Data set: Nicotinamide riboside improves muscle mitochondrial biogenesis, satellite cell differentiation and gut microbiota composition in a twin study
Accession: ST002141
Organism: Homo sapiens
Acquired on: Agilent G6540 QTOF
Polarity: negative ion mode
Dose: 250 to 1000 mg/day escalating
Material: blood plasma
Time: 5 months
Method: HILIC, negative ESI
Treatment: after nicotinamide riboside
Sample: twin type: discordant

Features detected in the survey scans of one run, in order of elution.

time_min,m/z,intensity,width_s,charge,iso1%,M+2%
7.83,426.987,1.1e3,5,-,-,-
7.83,671.001,1.0e3,20,-,-,-
7.85,334.988,1.1e3,7,-,-,-
7.85,729.009,1.1e3,7,-,-,-
7.85,392.990,1.1e3,20,-,-,-
7.87,244.987,1.4e3,7,-,-,-
7.87,368.990,1.2e3,13,-,-,-
7.87,468.992,1.0e3,7,-,-,-
7.87,394.991,1.0e3,13,-,-,-
7.87,508.991,1.0e3,5,-,-,-
7.88,239.016,1.3e3,2,-,-,-
7.88,430.991,1.1e3,9,-,-,-
7.88,452.991,1.1e3,9,-,-,-
7.89,244.990,1.3e3,11,-,-,-
7.89,230.987,1.2e3,9,-,-,-
7.89,300.991,1.1e3,10,-,-,-
7.89,412.991,1.0e3,12,-,-,-
7.89,428.989,1.0e3,6,-,-,-
7.89,499.000,1.0e3,9,-,-,-
7.93,322.992,1.1e3,15,-,-,-
7.94,366.991,1.3e3,15,-,-,-
7.94,423.000,1.1e3,15,-,-,-
7.94,274.992,1.0e3,10,-,-,-
7.96,679.003,1.0e3,15,-,-,-
7.96,755.001,1.0e3,13,-,-,-
7.97,655.000,1.1e3,23,-,-,-
7.97,252.992,1.0e3,10,-,-,-
7.98,354.992,1.1e3,9,-,-,-
7.98,218.991,1.0e3,8,-,-,-
7.99,587.004,1.2e3,10,-,-,-
7.99,376.990,1.2e3,29,-,-,-
8.00,422.993,1.2e3,7,-,-,-
8.00,356.990,1.2e3,9,-,-,-
8.00,580.993,1.0e3,45,-,-,-
8.02,334.992,1.1e3,9,-,-,-
8.02,336.991,1.0e3,3,-,-,-
8.03,502.991,1.4e3,13,-,-,-
8.03,394.991,1.1e3,9,-,-,-
8.03,474.993,1.0e3,23,-,-,-
8.04,400.991,1.4e3,9,-,-,-
8.05,368.987,1.2e3,16,-,-,-
8.05,256.987,1.2e3,27,-,-,-
8.05,418.993,1.1e3,9,-,-,-
8.05,352.992,1.1e3,6,-,-,-
8.05,408.990,1.1e3,7,-,-,-
8.07,160.843,1.4e3,2,-,-,-
8.09,194.991,1.2e3,4,-,-,-
8.10,418.988,1.0e3,4,-,-,-
8.11,564.829,1.5e3,4,-,-,-
8.11,668.787,1.2e3,4,-,-,-
8.11,134.865,1.1e3,43,-,-,-
8.11,318.986,1.1e3,3,-,-,-
8.11,132.868,1.1e3,7,-,-,-
8.14,372.902,1.2e3,9,-,-,-
8.17,368.992,1.0e3,7,-,-,-
8.19,458.990,1.0e3,26,-,-,-
8.22,292.990,1.2e3,3,-,-,-
8.23,160.842,1.4e3,15,-,-,-
8.23,244.989,1.3e3,7,-,-,-
8.24,162.839,1.4e3,23,-,-,-
8.25,400.991,1.1e3,14,-,-,-
8.27,350.990,1.3e3,10,-,-,-
8.28,244.987,1.4e3,23,-,-,-
8.29,354.993,1.0e3,13,-,-,-
8.31,465.000,1.1e3,10,-,-,-
8.34,314.989,1.0e3,20,-,-,-
8.35,336.988,1.2e3,10,-,-,-
8.36,300.993,1.2e3,52,-,-,-
8.36,392.989,1.1e3,28,-,-,-
8.37,306.989,1.1e3,6,-,-,-
8.37,92.007,1.1e3,9,-,-,-
8.39,396.990,1.1e3,18,-,-,-
8.39,424.988,1.1e3,10,-,-,-
8.40,524.992,1.1e3,11,-,-,-
8.40,386.992,1.0e3,14,-,-,-
8.41,350.993,1.3e3,25,-,-,-
8.41,376.987,1.2e3,13,-,-,-
8.42,432.992,1.2e3,4,-,-,-
8.42,314.993,1.0e3,5,-,-,-
8.43,446.989,1.2e3,5,-,-,-
8.44,516.992,1.3e3,10,-,-,-
8.44,436.993,1.1e3,22,-,-,-
8.46,342.993,1.1e3,12,-,-,-
8.47,406.992,1.1e3,12,-,-,-
8.49,268.986,1.5e3,12,-,-,-
8.50,394.986,1.0e3,10,-,-,-
8.52,322.991,1.1e3,8,-,-,-
8.53,797.002,1.1e3,39,1,32,-
8.54,388.993,1.1e3,24,-,-,-
8.55,435.000,1.2e3,9,-,-,-
8.55,228.992,1.0e3,37,-,-,-
8.57,534.993,1.0e3,22,-,-,-
8.58,321.002,1.1e3,5,-,-,-
8.59,436.993,1.1e3,12,-,-,-
8.59,352.992,1.0e3,10,-,-,-
8.59,426.992,1.0e3,4,-,-,-
8.60,226.993,1.1e3,23,-,-,-
8.60,569.001,1.1e3,32,-,-,-
8.62,244.988,1.3e3,6,-,-,-
8.62,426.987,1.1e3,17,-,-,-
8.62,615.000,1.0e3,35,-,-,-
8.64,490.993,1.2e3,69,-,-,-
8.64,551.004,1.0e3,7,-,-,-
8.67,294.985,1.4e3,13,-,-,-
8.67,533.001,1.1e3,7,-,-,-
8.68,334.992,1.0e3,9,-,-,-
8.69,336.988,1.0e3,5,-,-,-
8.70,338.992,1.3e3,15,-,-,-
8.70,595.001,1.0e3,9,-,-,-
8.72,304.989,1.1e3,6,-,-,-
8.72,478.991,1.1e3,24,-,-,-
8.73,532.993,1.1e3,9,-,-,-
8.73,512.992,1.1e3,14,-,-,-
8.73,316.993,1.0e3,13,-,-,-
8.74,500.989,1.2e3,7,-,-,-
8.75,424.991,1.0e3,9,-,-,-
8.76,430.993,1.1e3,9,-,-,-
8.77,579.001,1.0e3,34,-,-,-
8.78,262.992,1.4e3,13,-,-,-
8.80,244.992,1.2e3,5,-,-,-
8.81,374.991,1.4e3,37,-,-,-
8.81,294.987,1.2e3,17,-,-,-
8.82,418.993,1.3e3,40,-,-,-
8.85,376.989,1.2e3,18,-,-,-
8.85,711.000,1.0e3,35,-,-,-
8.86,487.000,1.1e3,6,-,-,-
8.88,597.001,1.1e3,23,-,-,-
8.90,240.991,1.2e3,10,-,-,-
8.95,268.987,1.5e3,13,-,-,-
8.97,346.993,1.1e3,29,-,-,-
8.98,396.993,1.2e3,13,-,-,-
8.99,484.993,1.1e3,9,-,-,-
9.00,691.005,1.1e3,9,-,-,-
9.00,168.991,1.0e3,8,-,-,-
9.01,318.988,1.4e3,56,-,-,-
9.03,406.993,1.2e3,42,-,-,-
9.04,374.988,1.4e3,10,-,-,-
9.04,424.993,1.3e3,18,-,-,-
9.04,244.988,1.1e3,7,-,-,-
9.05,386.989,1.2e3,9,-,-,-
9.07,376.989,1.3e3,17,-,-,-
9.07,230.990,1.1e3,6,-,-,-
9.08,418.993,1.3e3,37,-,-,-
9.10,350.993,1.5e3,28,-,-,-
9.10,771.000,1.0e3,13,-,-,-
9.12,456.993,1.1e3,45,-,-,-
9.13,426.991,1.1e3,20,-,-,-
9.15,368.989,1.5e3,18,-,-,-
9.15,268.988,1.3e3,16,-,-,-
9.15,300.993,1.1e3,41,-,-,-
9.16,374.993,1.3e3,9,-,-,-
9.18,336.992,1.2e3,21,-,-,-
9.18,256.985,1.2e3,4,-,-,-
9.18,280.985,1.1e3,18,-,-,-
9.18,526.990,1.0e3,11,-,-,-
9.19,450.993,1.3e3,20,-,-,-
9.20,444.987,1.1e3,4,-,-,-
9.21,244.987,1.4e3,13,-,-,-
9.23,218.989,1.3e3,7,-,-,-
9.27,436.993,1.2e3,30,-,-,-
9.27,366.992,1.0e3,17,-,-,-
9.28,268.987,1.3e3,7,-,-,-
9.29,256.987,1.1e3,21,-,-,-
9.29,487.002,1.0e3,5,-,-,-
9.30,362.993,1.1e3,12,-,-,-
9.32,302.987,1.0e3,9,-,-,-
9.34,458.990,1.1e3,34,-,-,-
9.35,597.002,1.1e3,18,-,-,-
9.37,318.986,1.4e3,20,-,-,-
9.37,324.992,1.4e3,65,-,-,-
9.38,364.987,1.3e3,5,-,-,-
9.39,318.991,1.3e3,9,-,-,-
9.39,244.990,1.2e3,10,-,-,-
9.39,396.993,1.1e3,26,-,-,-
9.40,649.002,1.2e3,20,-,-,-
9.41,302.991,1.2e3,4,-,-,-
9.41,392.986,1.1e3,19,-,-,-
9.41,292.987,1.1e3,37,-,-,-
9.41,637.004,1.1e3,2,-,-,-
9.41,372.993,1.1e3,13,-,-,-
9.41,344.988,1.0e3,20,-,-,-
9.42,376.991,1.4e3,64,-,-,-
9.42,470.992,1.2e3,17,-,-,-
9.42,394.990,1.1e3,24,-,-,-
9.42,504.993,1.0e3,12,-,-,-
9.43,244.986,1.4e3,4,-,-,-
9.43,350.991,1.3e3,23,-,-,-
9.44,605.000,1.3e3,32,-,-,-
9.44,511.001,1.1e3,20,-,-,-
9.44,474.991,1.1e3,6,-,-,-
9.46,386.991,1.2e3,32,-,-,-
9.48,312.991,1.0e3,37,-,-,-
9.52,268.985,1.1e3,10,-,-,-
9.55,374.988,1.4e3,15,-,-,-
9.55,244.988,1.2e3,12,-,-,-
9.55,569.003,1.1e3,17,-,-,-
9.55,733.003,1.0e3,41,-,-,-
9.56,645.002,1.2e3,50,-,-,-
9.57,545.002,1.1e3,7,-,-,-
9.57,547.000,1.0e3,10,-,-,-
9.58,294.986,1.3e3,29,-,-,-
9.61,400.993,1.2e3,31,-,-,-
9.61,523.001,1.0e3,7,-,-,-
9.63,314.990,1.5e3,59,-,-,-
9.63,426.988,1.0e3,32,-,-,-
9.65,316.989,1.3e3,30,-,-,-
9.65,266.988,1.0e3,11,-,-,-
9.66,334.991,1.2e3,22,-,-,-
9.67,362.992,1.2e3,33,-,-,-
9.69,433.000,1.1e3,7,-,-,-
9.69,336.991,1.0e3,14,-,-,-
9.69,424.989,1.0e3,22,-,-,-
9.69,368.991,1.0e3,24,-,-,-
9.71,567.000,1.2e3,35,-,-,-
9.73,418.990,1.1e3,12,-,-,-
9.75,180.974,1.0e3,10,-,-,-
9.76,326.990,1.4e3,23,-,-,-
9.76,376.986,1.2e3,7,-,-,-
9.76,663.002,1.1e3,40,-,-,-
9.76,172.088,1.0e3,23,-,-,-
9.77,396.987,1.1e3,4,-,-,-
9.77,406.989,1.0e3,4,-,-,-
9.79,374.992,1.5e3,21,-,-,-
9.80,354.993,1.1e3,20,-,-,-
9.82,563.004,1.1e3,9,-,-,-
9.83,661.000,1.0e3,19,-,-,-
9.84,180.988,1.1e3,37,-,-,-
9.86,458.992,1.1e3,24,-,-,-
9.86,506.993,1.0e3,7,-,-,-
9.88,344.986,1.0e3,6,-,-,-
9.89,256.985,1.1e3,9,-,-,-
9.89,755.003,1.0e3,13,-,-,-
9.90,262.993,1.1e3,4,-,-,-
9.90,314.989,1.1e3,9,-,-,-
9.91,180.973,1.1e3,4,-,-,-
9.95,383.000,1.0e3,15,-,-,-
9.96,240.990,1.1e3,7,-,-,-
9.97,438.993,1.1e3,10,-,-,-
9.97,587.002,1.0e3,7,-,-,-
9.98,573.002,1.1e3,4,-,-,-
9.98,432.989,1.1e3,7,-,-,-
10.01,226.993,1.1e3,7,-,-,-
10.03,342.990,1.1e3,9,-,-,-
10.06,294.985,1.3e3,29,-,-,-
10.06,334.991,1.2e3,20,-,-,-
10.06,500.992,1.1e3,17,-,-,-
10.07,374.992,1.2e3,6,-,-,-
10.08,505.000,1.0e3,6,-,-,-
10.09,180.987,1.2e3,9,-,-,-
10.12,384.990,1.1e3,7,-,-,-
10.13,454.992,1.1e3,8,-,-,-
10.14,555.000,1.0e3,15,-,-,-
10.15,274.990,1.1e3,24,-,-,-
10.16,408.993,1.3e3,57,-,-,-
10.16,368.992,1.2e3,15,-,-,-
10.19,643.002,1.1e3,7,-,-,-
10.19,458.991,1.1e3,15,-,-,-
10.22,314.989,1.0e3,18,-,-,-
10.23,406.991,1.1e3,7,-,-,-
10.25,455.000,1.2e3,13,-,-,-
10.25,687.001,1.0e3,53,-,-,-
10.25,312.992,1.0e3,38,-,-,-
10.27,226.992,1.1e3,5,-,-,-
10.29,615.004,1.1e3,9,-,-,-
10.29,180.988,1.1e3,6,-,-,-
10.29,519.001,1.0e3,10,-,-,-
10.30,368.986,1.0e3,11,-,-,-
10.30,534.992,1.0e3,9,-,-,-
10.31,294.990,1.4e3,9,-,-,-
10.31,226.987,1.1e3,5,-,-,-
10.32,344.986,1.4e3,25,-,-,-
10.32,420.993,1.2e3,31,-,-,-
10.32,513.002,1.1e3,9,-,-,-
10.33,538.993,1.1e3,39,-,-,-
10.34,240.992,1.1e3,10,-,-,-
10.35,597.000,1.2e3,28,-,-,-
10.35,318.990,1.1e3,7,-,-,-
10.35,430.990,1.1e3,9,-,-,-
10.36,350.993,1.4e3,18,-,-,-
10.37,450.993,1.4e3,42,-,-,-
10.37,228.992,1.0e3,28,-,-,-
10.38,160.842,1.2e3,23,-,-,-
10.38,418.991,1.1e3,17,-,-,-
10.38,292.986,1.1e3,7,-,-,-
10.38,280.985,1.1e3,9,-,-,-
10.39,372.992,1.1e3,10,-,-,-
10.39,565.003,1.0e3,6,-,-,-
10.41,376.989,1.4e3,34,-,-,-
10.41,587.001,1.2e3,23,-,-,-
10.43,314.988,1.0e3,7,-,-,-
10.44,520.991,1.1e3,20,-,-,-
10.44,424.992,1.1e3,37,-,-,-
10.45,342.988,1.2e3,17,-,-,-
10.46,601.000,1.1e3,31,-,-,-
10.47,294.988,1.2e3,5,-,-,-
10.48,316.991,1.3e3,15,-,-,-
10.50,318.987,1.3e3,13,-,-,-
10.50,444.987,1.0e3,15,-,-,-
10.52,400.991,1.2e3,24,-,-,-
10.53,434.987,1.0e3,6,-,-,-
10.54,651.003,1.1e3,7,-,-,-
10.54,360.993,1.0e3,23,-,-,-
10.55,386.993,1.2e3,43,-,-,-
10.56,154.974,1.3e3,16,-,-,-
10.56,274.992,1.1e3,9,-,-,-
10.57,426.992,1.0e3,25,-,-,-
10.58,256.987,1.2e3,6,-,-,-
10.58,566.992,1.0e3,10,-,-,-
10.60,442.992,1.1e3,6,-,-,-
10.61,394.988,1.1e3,27,-,-,-
10.61,336.991,1.1e3,6,-,-,-
10.61,396.993,1.0e3,30,-,-,-
10.61,629.002,1.0e3,28,-,-,-
10.62,280.990,1.2e3,17,-,-,-
10.62,418.991,1.0e3,3,-,-,-
10.63,635.005,1.0e3,5,-,-,-
10.64,444.985,1.0e3,7,-,-,-
10.65,467.000,1.1e3,6,-,-,-
10.66,368.993,1.1e3,6,-,-,-
10.68,420.990,1.0e3,9,-,-,-
10.74,458.989,1.1e3,4,-,-,-
10.74,556.992,1.0e3,9,-,-,-
10.79,478.993,1.1e3,14,-,-,-
10.80,450.992,1.1e3,12,-,-,-
10.80,424.993,1.1e3,10,-,-,-
10.85,525.001,1.1e3,6,-,-,-
10.86,402.992,1.1e3,8,-,-,-
10.87,845.005,1.1e3,7,-,-,-
10.87,346.991,1.1e3,7,-,-,-
10.88,302.988,1.4e3,9,-,-,-
10.88,354.991,1.3e3,9,-,-,-
10.88,500.991,1.2e3,24,-,-,-
10.88,380.992,1.1e3,6,-,-,-
10.88,789.004,1.0e3,12,-,-,-
10.89,444.983,1.2e3,7,-,-,-
10.89,316.991,1.0e3,10,-,-,-
10.90,715.006,1.1e3,6,-,-,-
10.91,588.987,1.0e3,10,-,-,-
10.92,336.993,1.4e3,13,-,-,-
10.93,476.990,1.3e3,13,-,-,-
10.94,594.986,1.2e3,3,-,-,-
10.94,832.990,1.2e3,6,-,-,-
10.95,607.000,1.4e3,13,-,-,-
10.95,995.008,1.0e3,15,-,-,-
10.96,334.986,1.2e3,15,-,-,-
10.97,336.990,1.4e3,3,-,-,-
10.97,927.008,1.0e3,13,-,-,-
10.98,304.992,1.3e3,9,-,-,-
10.98,278.988,1.2e3,5,-,-,-
10.99,567.001,1.4e3,7,-,-,-
10.99,378.993,1.3e3,10,-,-,-
10.99,236.983,1.3e3,7,-,-,-
10.99,643.001,1.2e3,15,-,-,-
10.99,1007.004,1.1e3,24,-,-,-
11.00,625.000,1.2e3,9,-,-,-
11.01,362.992,1.4e3,13,-,-,-
11.02,831.003,1.4e3,90,-,-,-
11.02,853.008,1.2e3,10,-,-,-
11.02,889.002,1.2e3,17,-,-,-
11.02,813.010,1.1e3,6,-,-,-
11.03,292.991,1.3e3,15,-,-,-
11.04,561.001,1.5e3,5,-,-,-
11.04,488.990,1.4e3,4,-,-,-
11.04,556.992,1.4e3,4,-,-,-
11.04,252.986,1.3e3,11,-,-,-
11.04,895.000,1.1e3,57,-,-,-
11.04,887.009,1.1e3,23,-,-,-
11.04,971.005,1.0e3,27,-,-,-
11.04,961.008,1.0e3,21,-,-,-
11.05,841.004,1.4e3,32,-,-,-
11.05,274.988,1.4e3,17,-,-,-
11.05,242.990,1.3e3,28,-,-,-
11.05,921.005,1.1e3,40,-,-,-
11.06,348.993,1.5e3,25,-,-,-
11.06,791.006,1.3e3,18,-,-,-
11.06,779.005,1.3e3,4,-,-,-
11.06,246.989,1.3e3,4,-,-,-
11.06,278.991,1.2e3,7,-,-,-
11.06,865.004,1.2e3,26,-,-,-
11.06,953.005,1.2e3,44,-,-,-
11.07,777.003,1.2e3,29,-,-,-
11.07,302.992,1.2e3,7,-,-,-
11.07,168.990,1.0e3,29,-,-,-
11.08,416.993,1.5e3,14,-,-,-
11.10,701.001,1.4e3,23,-,-,-
11.11,861.003,1.2e3,32,-,-,-
11.12,499.002,1.5e3,9,-,-,-
11.12,849.005,1.3e3,28,-,-,-
11.12,843.007,1.3e3,10,-,-,-
11.12,909.009,1.2e3,16,-,-,-
11.12,873.005,1.1e3,28,-,-,-
11.13,937.006,1.3e3,34,-,-,-
11.14,274.993,1.5e3,7,-,-,-
11.15,673.001,1.3e3,9,-,-,-
11.16,855.003,1.2e3,28,-,-,-
11.16,925.005,1.2e3,21,-,-,-
11.16,945.008,1.1e3,28,-,-,-
11.16,975.005,1.1e3,67,-,-,-
11.16,989.005,1.1e3,13,-,-,-
11.17,685.001,1.5e3,10,-,-,-
